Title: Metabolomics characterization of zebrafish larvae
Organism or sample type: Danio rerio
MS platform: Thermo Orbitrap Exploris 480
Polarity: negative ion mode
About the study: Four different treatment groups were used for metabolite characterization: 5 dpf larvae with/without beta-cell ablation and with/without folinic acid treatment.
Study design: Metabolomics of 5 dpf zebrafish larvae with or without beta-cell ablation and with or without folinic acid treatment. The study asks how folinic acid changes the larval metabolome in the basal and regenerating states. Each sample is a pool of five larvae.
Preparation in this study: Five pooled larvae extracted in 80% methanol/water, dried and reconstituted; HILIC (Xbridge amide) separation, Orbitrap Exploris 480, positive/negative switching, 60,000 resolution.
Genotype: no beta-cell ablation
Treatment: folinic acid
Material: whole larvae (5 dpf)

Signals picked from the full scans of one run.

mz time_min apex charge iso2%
303.003 4.70 2.1e5 - -
189.034 4.70 1.6e5 - -
468.101 4.73 8.8e4 - -
294.112 4.73 7.4e4 - -
486.111 4.73 6.4e4 - -
196.045 4.74 1.9e5 - -
121.016 4.74 9.5e4 - -
174.982 4.74 7.2e4 - -
185.082 4.74 5.7e4 - -
71.014 4.75 1.6e5 - -
117.019 4.75 7.4e4 - -
174.013 4.75 6.0e4 - -
234.026 4.76 2.4e5 - -
111.009 4.78 3.9e5 - -
129.019 4.79 5.3e5 1 -
112.988 4.79 3.0e5 - -
281.249 4.80 3.1e5 - -
142.999 4.80 2.9e5 - -
229.997 4.80 2.0e5 - -
837.525 4.80 9.4e4 - -
237.025 4.80 8.5e4 - -
200.024 4.80 6.6e4 - -
269.106 4.80 6.1e4 - -
216.015 4.81 3.7e5 - -
254.015 4.81 2.3e5 - -
257.078 4.81 6.0e4 - -
219.015 4.82 7.2e4 - -
237.055 4.82 5.8e4 - -
295.067 4.83 9.6e4 - -
100.012 4.83 5.9e4 - -
116.929 4.84 4.0e5 - -
191.020 4.84 3.4e5 - -
140.986 4.84 2.9e5 - -
103.004 4.84 1.5e5 - -
210.983 4.84 9.0e4 - -
377.055 4.84 7.6e4 - -
200.998 4.85 5.9e4 - -
172.098 4.87 3.2e5 1 -
95.025 4.88 2.9e5 - -
278.090 4.88 2.5e5 - -
